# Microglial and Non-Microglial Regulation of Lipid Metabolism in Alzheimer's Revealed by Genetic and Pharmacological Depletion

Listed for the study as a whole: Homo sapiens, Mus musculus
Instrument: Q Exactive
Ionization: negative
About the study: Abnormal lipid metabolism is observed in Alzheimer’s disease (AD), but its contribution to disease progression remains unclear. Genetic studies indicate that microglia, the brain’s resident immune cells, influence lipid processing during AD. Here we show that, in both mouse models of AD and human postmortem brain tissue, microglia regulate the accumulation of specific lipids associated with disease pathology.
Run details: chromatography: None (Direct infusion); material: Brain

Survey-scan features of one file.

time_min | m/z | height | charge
1.13 | 760.510 | 3.9e5 | -
1.13 | 776.555 | 3.1e5 | -
1.13 | 908.637 | 2.0e5 | -
1.13 | 753.499 | 1.7e5 | -
1.13 | 861.592 | 1.6e5 | -
1.13 | 876.582 | 1.4e5 | -
1.13 | 795.530 | 1.4e5 | -
1.13 | 888.663 | 1.1e5 | 1
1.13 | 776.495 | 1.1e5 | 1
1.13 | 793.555 | 1.0e5 | -
1.13 | 874.603 | 1.0e5 | 1
1.13 | 622.356 | 9.8e4 | -
1.13 | 754.549 | 9.3e4 | -
1.13 | 524.296 | 9.3e4 | -
1.13 | 619.285 | 9.0e4 | -
1.13 | 873.593 | 7.8e4 | -
1.13 | 782.603 | 6.6e4 | -
1.13 | 759.470 | 6.5e4 | -
1.13 | 565.366 | 6.0e4 | -
1.14 | 678.431 | 7.4e6 | -
1.14 | 708.434 | 6.2e6 | -
1.14 | 885.545 | 5.1e6 | 1
1.14 | 693.467 | 2.8e6 | 1
1.14 | 844.558 | 1.7e6 | -
1.14 | 746.509 | 1.6e6 | 1
1.14 | 723.453 | 1.3e6 | -
1.14 | 726.540 | 9.6e5 | -
1.14 | 803.515 | 9.0e5 | -
1.14 | 786.522 | 8.9e5 | -
1.14 | 857.513 | 7.9e5 | 1
1.14 | 883.529 | 7.7e5 | 1
1.14 | 804.507 | 6.0e5 | -
1.14 | 680.437 | 5.6e5 | -
1.14 | 766.512 | 5.4e5 | -
1.14 | 798.480 | 5.4e5 | 1
1.14 | 524.275 | 5.1e5 | 1
1.14 | 807.545 | 4.5e5 | -
1.14 | 798.554 | 4.5e5 | -
1.14 | 688.479 | 4.3e5 | -
1.14 | 837.533 | 4.1e5 | 1
1.14 | 773.528 | 4.1e5 | -
1.14 | 729.559 | 3.8e5 | -
1.14 | 725.449 | 3.8e5 | -
1.14 | 780.527 | 3.7e5 | 1
1.14 | 842.524 | 3.6e5 | -
1.14 | 762.518 | 3.5e5 | 1
1.14 | 792.527 | 2.8e5 | -
1.14 | 763.548 | 2.7e5 | 1
1.14 | 756.588 | 2.6e5 | 1
1.14 | 812.513 | 2.6e5 | 1
1.14 | 530.298 | 2.6e5 | 1
1.14 | 876.618 | 2.4e5 | -
1.14 | 544.314 | 2.3e5 | -
1.14 | 892.641 | 2.3e5 | 1
1.14 | 717.523 | 2.2e5 | -
1.14 | 832.509 | 2.2e5 | 1
1.14 | 887.606 | 2.2e5 | -
1.14 | 789.521 | 2.2e5 | -
1.14 | 737.505 | 2.2e5 | -
1.14 | 909.544 | 2.0e5 | 1
1.14 | 659.535 | 2.0e5 | -
1.14 | 739.506 | 1.9e5 | -
1.14 | 629.488 | 1.9e5 | 1
1.14 | 870.554 | 1.8e5 | -
1.14 | 867.545 | 1.6e5 | -
1.14 | 683.467 | 1.6e5 | -
1.14 | 864.565 | 1.5e5 | -
1.14 | 881.514 | 1.5e5 | -
1.14 | 724.517 | 1.4e5 | -
1.14 | 737.532 | 1.4e5 | 1
1.14 | 660.538 | 1.4e5 | -
1.14 | 838.624 | 1.4e5 | -
1.14 | 737.486 | 1.3e5 | -
1.14 | 831.545 | 1.3e5 | -
1.14 | 721.499 | 1.3e5 | -
1.14 | 559.950 | 1.2e5 | -
1.14 | 769.499 | 1.2e5 | -
1.14 | 755.574 | 1.2e5 | -
1.14 | 848.590 | 1.1e5 | 1
1.14 | 813.538 | 1.1e5 | -
1.14 | 528.306 | 1.1e5 | -
1.14 | 546.311 | 1.1e5 | -
1.14 | 577.448 | 1.1e5 | -
1.14 | 819.547 | 1.0e5 | -
1.14 | 792.564 | 1.0e5 | -
1.14 | 864.613 | 9.8e4 | -
1.14 | 772.582 | 7.9e4 | -
1.14 | 858.654 | 7.6e4 | -
1.14 | 661.532 | 7.6e4 | -
1.14 | 758.566 | 7.6e4 | -
1.14 | 773.585 | 7.3e4 | -
1.14 | 835.577 | 7.0e4 | -
1.14 | 820.602 | 6.9e4 | 1
1.14 | 861.545 | 6.8e4 | -
1.14 | 741.500 | 6.7e4 | -
1.14 | 880.493 | 6.2e4 | -
1.14 | 703.544 | 6.0e4 | -
1.15 | 865.497 | 1.7e5 | -
1.15 | 850.566 | 1.4e5 | -
1.15 | 709.453 | 1.1e5 | -
1.15 | 801.481 | 9.4e4 | -
1.15 | 754.493 | 9.1e4 | -
1.15 | 886.504 | 8.6e4 | -
1.15 | 659.944 | 8.2e4 | -
1.15 | 780.580 | 8.0e4 | -
1.15 | 866.515 | 6.5e4 | -
1.16 | 781.511 | 9.5e4 | -
1.17 | 726.452 | 1.1e5 | -
1.17 | 834.574 | 1.1e5 | -
1.17 | 877.622 | 1.0e5 | -
1.17 | 822.629 | 6.2e4 | -
1.17 | 740.424 | 5.9e4 | -
1.18 | 793.547 | 7.9e4 | -
1.18 | 781.556 | 7.1e4 | -
1.19 | 818.523 | 4.6e5 | -
1.19 | 776.546 | 2.4e5 | -
1.19 | 812.533 | 2.3e5 | -
1.19 | 833.607 | 1.8e5 | -
1.19 | 800.477 | 1.7e5 | -
1.19 | 782.524 | 1.7e5 | -
1.19 | 806.565 | 1.2e5 | -
1.19 | 556.314 | 1.1e5 | -
1.19 | 623.349 | 9.6e4 | -
1.19 | 658.523 | 9.2e4 | -
1.19 | 785.486 | 8.6e4 | -
1.19 | 814.515 | 7.1e4 | -
1.19 | 873.636 | 6.1e4 | -
1.19 | 549.317 | 1.0e5 | -
1.19 | 775.485 | 9.5e4 | -
1.19 | 753.559 | 7.8e4 | -
1.19 | 795.593 | 6.1e4 | -
1.19 | 824.540 | 6.0e4 | -
1.21 | 892.643 | 1.7e5 | -
1.23 | 848.632 | 1.0e6 | 1
1.23 | 820.558 | 9.4e5 | 1
1.23 | 838.555 | 8.7e5 | 1
1.23 | 806.586 | 5.3e5 | 1
1.23 | 748.523 | 5.3e5 | 1
1.23 | 716.519 | 4.9e5 | -
1.23 | 846.554 | 4.9e5 | 1
1.23 | 681.470 | 4.4e5 | 1
1.23 | 816.571 | 3.5e5 | 1
1.23 | 821.541 | 3.1e5 | -
1.23 | 814.548 | 2.7e5 | 1
1.23 | 767.516 | 2.2e5 | -
1.23 | 843.527 | 2.1e5 | -
1.23 | 850.605 | 2.0e5 | 1
1.23 | 657.519 | 1.9e5 | -
1.23 | 793.531 | 1.9e5 | -
1.23 | 872.590 | 1.5e5 | -
1.23 | 858.618 | 1.4e5 | 1
1.23 | 500.275 | 1.4e5 | 1
1.23 | 740.496 | 1.2e5 | 1
1.23 | 842.586 | 1.1e5 | -
1.23 | 876.665 | 1.0e5 | -
1.23 | 734.530 | 1.0e5 | -
1.23 | 730.562 | 9.9e4 | -
1.23 | 681.440 | 9.4e4 | -
1.23 | 532.295 | 7.8e4 | -
1.23 | 874.650 | 7.4e4 | -
1.23 | 916.649 | 6.6e4 | -
1.23 | 832.540 | 6.5e4 | -
1.24 | 794.543 | 1.5e7 | 1
1.24 | 834.525 | 1.3e7 | 1
1.24 | 768.527 | 9.9e6 | 1
1.24 | 686.472 | 5.3e6 | 1
1.24 | 790.534 | 5.3e6 | 1
1.24 | 834.618 | 4.5e6 | 1
1.24 | 720.515 | 4.2e6 | 1
1.24 | 862.649 | 4.2e6 | 1
1.24 | 765.564 | 4.0e6 | 1
1.24 | 822.574 | 3.9e6 | 1
1.24 | 844.639 | 3.3e6 | 1
1.24 | 722.449 | 3.3e6 | -
1.24 | 766.535 | 3.2e6 | 1
1.24 | 788.540 | 3.1e6 | 1
1.24 | 774.540 | 2.9e6 | 1
1.24 | 826.512 | 2.8e6 | 1
1.24 | 679.435 | 2.8e6 | -
1.24 | 709.437 | 2.7e6 | -
1.24 | 860.634 | 2.5e6 | 1
1.24 | 575.441 | 2.1e6 | 1
1.24 | 802.511 | 2.1e6 | -
1.24 | 710.430 | 2.0e6 | 1
1.24 | 816.527 | 1.9e6 | 1
1.24 | 750.540 | 1.6e6 | -
1.24 | 840.526 | 1.6e6 | 1
1.24 | 762.503 | 1.4e6 | 1
1.24 | 810.518 | 1.0e6 | 1
1.24 | 724.445 | 1.0e6 | -
1.24 | 845.561 | 1.0e6 | -
1.24 | 868.558 | 8.8e5 | 1
1.24 | 700.525 | 8.3e5 | 1
1.24 | 728.556 | 8.2e5 | -
1.24 | 847.640 | 7.2e5 | 1
1.24 | 744.551 | 6.4e5 | 1
1.24 | 736.501 | 6.2e5 | -
1.24 | 782.486 | 6.2e5 | 1
1.24 | 778.556 | 6.0e5 | 1
1.24 | 818.624 | 5.7e5 | 1
